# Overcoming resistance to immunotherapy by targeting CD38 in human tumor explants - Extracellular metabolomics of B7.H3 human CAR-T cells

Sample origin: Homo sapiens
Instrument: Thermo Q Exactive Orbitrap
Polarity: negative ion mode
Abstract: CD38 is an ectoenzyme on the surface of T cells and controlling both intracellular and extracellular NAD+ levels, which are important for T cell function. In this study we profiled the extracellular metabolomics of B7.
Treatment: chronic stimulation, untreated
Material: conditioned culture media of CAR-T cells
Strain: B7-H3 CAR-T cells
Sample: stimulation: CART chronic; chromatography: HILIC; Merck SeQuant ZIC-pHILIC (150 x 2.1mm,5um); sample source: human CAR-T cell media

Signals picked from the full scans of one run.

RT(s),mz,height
363,165.076,3.8e6
363,148.043,3.2e6
366,90.027,1.3e7
369,90.027,1.3e7
375,128.035,1.1e8
375,89.021,3.4e6
375,187.033,3.1e6
376,203.082,4.6e7
376,90.027,1.3e7
376,115.020,6.4e6
376,320.062,3.6e6
379,89.025,7.7e6
379,173.009,3.2e6
382,187.041,4.8e8
382,186.045,1.1e8
382,148.043,3.6e7
382,154.057,3.2e6
383,89.024,4.0e8
383,221.012,1.7e7
387,279.059,3.1e6
389,219.068,2.1e7
389,218.071,4.8e6
391,89.024,3.6e8
391,181.071,3.4e6
392,129.038,7.7e6
392,242.078,4.9e6
399,90.027,6.7e6
410,243.062,4.2e6
420,146.966,6.0e6
420,129.038,3.4e6
427,213.012,5.1e6
428,227.960,5.0e6
428,122.085,3.6e6
430,128.035,1.7e9
430,257.077,2.6e7
430,279.059,1.3e7
430,129.032,6.6e6
431,173.009,1.7e8
431,111.008,1.4e7
431,239.059,1.1e7
431,129.019,7.6e6
431,144.030,4.2e6
431,146.045,3.1e6
432,189.040,3.1e7
432,124.991,2.2e7
432,147.029,1.9e7
432,101.024,1.0e7
432,119.035,7.1e6
432,136.040,5.9e6
432,87.008,4.7e6
432,176.002,3.5e6
432,187.024,3.1e6
433,122.085,8.0e6
433,150.017,5.9e6
433,124.988,4.1e6
434,116.071,2.2e8
434,75.009,5.1e6
434,159.010,3.0e6
436,94.980,4.9e6
436,276.108,4.5e6
436,175.024,3.0e6
438,120.069,3.0e6
439,89.024,4.9e7
440,151.026,6.3e7
440,115.059,5.8e6
442,233.030,1.5e7
442,130.087,1.2e7
442,126.905,3.3e6
443,114.056,1.4e8
443,120.070,6.1e6
444,126.905,4.6e6
446,129.019,1.1e7
447,89.024,4.2e7
447,191.019,1.7e7
448,294.993,5.6e6
449,372.970,4.1e6
453,305.051,7.7e6
453,275.040,3.1e6
454,151.061,6.3e6
455,421.115,3.6e6
456,573.115,2.2e7
456,383.122,6.6e6
456,202.048,4.7e6
456,443.012,3.0e6
457,180.066,1.7e8
457,261.061,4.1e7
457,190.093,1.2e7
457,171.030,6.8e6
457,342.119,5.0e6
457,365.035,3.9e6
457,217.035,3.3e6
458,286.053,9.3e6
458,265.073,4.9e6
461,375.073,3.9e6
462,105.019,1.4e7
462,219.031,5.8e6
462,214.035,3.7e6
463,94.980,1.7e7
467,89.024,3.4e7
471,101.024,4.0e6
472,361.007,3.0e6
473,449.110,4.2e6
476,293.068,4.2e7
476,292.072,1.1e7
476,130.087,7.1e6
477,101.024,5.7e6
478,469.100,8.9e6
479,283.029,9.8e6
480,367.105,2.5e8
480,366.109,6.2e7
480,190.035,1.6e7
480,130.014,1.0e7
480,179.056,9.7e6
480,370.098,7.0e6
480,379.068,5.6e6
480,71.014,5.4e6
480,215.032,3.2e6
480,348.074,2.9e6
481,555.154,6.9e6
481,173.093,4.2e6
481,143.035,3.7e6
482,113.024,9.7e6
482,554.158,3.4e6
484,127.003,7.5e7
484,170.993,5.6e7
484,161.045,7.1e6
486,322.082,5.8e6
487,323.078,2.4e7
487,128.007,3.7e6
488,94.980,1.9e7
488,493.100,5.0e6
489,89.024,3.6e7
489,173.009,1.4e7
489,130.087,5.4e6
491,133.014,3.1e6
493,351.074,3.0e7
493,350.077,7.4e6
493,103.003,5.4e6
495,309.021,7.5e6
496,331.047,2.9e6
497,369.120,3.1e6
499,290.087,2.5e7
499,164.038,7.1e6
502,325.094,2.7e7
502,324.098,6.5e6
502,371.136,6.0e6
502,157.036,5.1e6
503,181.071,7.3e7
503,353.089,3.1e7
503,94.980,1.9e7
503,352.093,7.9e6
504,260.997,6.0e6
504,80.917,5.0e6
504,133.014,4.6e6
506,201.051,6.6e6
506,78.919,4.3e6
507,355.105,8.7e6
507,167.021,7.8e6
507,285.045,4.8e6
508,217.048,1.0e7
508,166.043,4.6e6
508,219.045,3.6e6
509,103.003,2.9e7
510,197.807,3.4e6
511,239.003,3.0e6
514,135.030,4.2e8
514,165.040,2.0e8
514,309.063,1.1e8
514,339.073,1.5e7
514,338.077,4.2e6
514,242.066,3.6e6
514,329.072,3.1e6
514,75.008,2.9e6
515,307.047,2.7e8
515,279.052,2.6e8
515,337.058,7.7e7
515,306.051,7.0e7
515,278.056,6.5e7
515,308.066,2.6e7
515,336.061,1.9e7
515,327.056,5.6e6
516,163.024,2.4e8
516,335.042,1.2e8
516,103.003,5.3e7
516,334.046,3.1e7
516,263.057,1.2e7
516,291.052,3.4e6
517,323.078,5.6e7
517,353.089,2.2e7
517,322.082,1.4e7
517,258.981,8.4e6
517,260.979,7.4e6
517,98.967,7.1e6
517,352.093,5.4e6
518,351.073,5.5e7
518,350.077,1.4e7
518,115.003,3.2e6
519,280.103,3.2e6
520,319.006,7.0e6
520,283.029,4.4e6
520,92.928,3.7e6
525,96.969,2.3e7
526,144.006,6.5e6
526,333.063,6.5e6
526,129.019,6.4e6
526,190.035,3.2e6
526,290.087,2.9e6
527,145.020,5.0e6
527,71.014,4.1e6
528,180.990,9.3e6
528,196.985,3.5e6
528,217.037,3.4e6
530,145.014,7.2e8
530,118.051,2.2e7
530,115.003,2.1e7
530,214.997,1.4e7
530,219.050,4.6e6
531,174.040,1.2e7
531,99.008,3.9e6
531,142.998,3.4e6
532,128.035,2.2e8
532,197.022,6.3e6
533,379.068,1.6e7
533,378.072,5.0e6
533,164.012,3.8e6
534,215.032,1.6e9
534,154.062,1.1e8
534,129.019,6.2e7
534,118.051,3.6e7
534,191.019,3.0e7
534,308.098,2.0e7
534,163.073,9.0e6
534,87.009,8.8e6
534,217.018,3.3e6
534,130.062,3.0e6
534,294.069,2.9e6
535,105.019,1.0e7
535,117.019,7.1e6
535,231.062,3.1e6
536,368.108,9.4e6
536,242.079,6.6e6
536,226.996,5.0e6
538,87.008,1.4e7
538,292.071,8.7e6
538,166.027,3.1e6
539,130.051,2.8e7
539,96.970,2.8e7
539,161.009,1.3e7
540,98.967,1.0e7
541,89.024,7.1e7
541,88.040,1.6e7
541,94.980,1.2e7
541,365.053,5.3e6
542,165.040,6.8e8
542,339.073,2.2e8
542,353.089,2.0e8
542,338.077,5.2e7
542,352.093,5.0e7
542,195.050,1.4e7
542,337.058,4.4e6
543,533.152,7.2e6
543,369.084,3.7e6
545,89.024,9.7e7
546,143.035,1.8e7
546,269.087,8.2e6
546,85.029,7.5e6
546,541.137,2.9e6
547,131.035,1.2e7
548,179.056,7.1e7
548,71.014,2.7e7
548,359.119,1.4e7
548,149.045,4.5e6
548,493.100,3.7e6
548,95.014,3.5e6
548,83.014,3.0e6
549,113.024,6.3e7
549,101.024,4.7e7
549,295.042,2.2e7
549,143.035,1.9e7
549,331.047,8.5e6
549,114.056,3.6e6
550,161.045,7.2e7
550,119.035,1.8e7
550,265.056,3.1e6
551,89.024,8.9e7
551,125.024,6.4e6
551,547.167,6.2e6
553,94.980,2.1e7
554,367.105,7.9e7
554,366.109,2.0e7
554,555.154,4.5e6
554,203.020,3.2e6
555,351.073,5.0e6
556,325.125,3.1e7
557,143.035,7.4e6
558,145.061,6.0e8
558,379.068,1.9e7
558,313.112,1.2e7
558,383.100,1.0e7
558,321.063,6.7e6
558,378.072,4.9e6
558,131.046,3.4e6
559,127.051,4.1e7
559,146.065,3.4e7
559,124.007,1.1e7
561,195.051,2.1e7
561,167.043,6.9e6
561,145.056,4.0e6
561,293.098,2.9e6
562,113.035,5.3e6
562,130.087,3.5e6
563,124.007,1.8e7
563,363.073,1.0e7
564,299.097,3.5e6
564,266.087,2.9e6
565,349.058,3.3e6
566,375.037,1.2e7
566,374.041,3.1e6
567,131.046,9.9e7
567,359.042,4.3e7
567,113.035,1.8e7
567,358.046,1.1e7
567,114.019,8.6e6
567,119.035,3.6e6
567,278.998,2.9e6
569,175.024,3.8e8
569,317.032,1.2e7
569,115.003,9.2e6
569,174.017,6.8e6
569,347.042,3.8e6
569,316.035,3.1e6
570,367.051,1.4e7
570,351.056,7.9e6
570,421.096,4.4e6
574,186.004,8.6e6
574,362.036,3.1e6
575,89.024,2.1e7
577,225.099,6.4e6
581,104.035,2.0e7
581,273.025,4.5e6
581,133.014,2.9e6
584,173.009,6.1e6
584,119.035,3.6e6
584,247.045,3.5e6
585,104.035,3.8e7
585,74.025,1.2e7
586,129.019,7.9e6
587,102.056,8.0e6
589,196.072,6.9e6
590,131.082,3.9e6
592,102.056,2.0e7
592,315.080,1.1e7
592,129.019,6.2e6
592,168.027,6.1e6
593,146.046,3.9e8
593,128.035,5.1e7
593,152.059,8.3e6
593,174.040,5.6e6
593,267.011,5.1e6
595,94.980,2.0e7
595,89.024,1.6e7
595,131.082,5.0e6
595,174.088,4.2e6
596,113.024,3.4e6
599,89.024,1.5e7
602,287.049,5.6e6
603,132.030,1.5e8
603,137.040,7.2e6
603,115.003,4.1e6
603,88.040,4.0e6
603,154.012,3.5e6
604,129.019,3.8e6
605,75.009,5.3e6
607,94.980,2.1e7
607,175.024,8.4e6
607,435.078,5.0e6
607,113.024,3.3e6
608,89.024,1.4e7
608,364.069,8.0e6
609,337.105,1.1e7
609,336.109,2.9e6
610,89.024,1.4e7
610,277.056,9.3e6
614,87.009,5.6e6
616,164.056,6.0e7
617,274.104,4.1e6
618,89.024,1.4e7
619,117.019,3.7e7
622,260.023,4.9e6
623,99.009,5.7e6
626,390.036,1.4e7
627,427.053,3.5e7
629,409.042,8.2e7
629,391.032,5.6e7
629,408.046,2.1e7
629,111.008,1.7e7
629,426.056,8.6e6
630,191.019,1.6e8
630,455.084,2.9e7
630,383.046,2.4e7
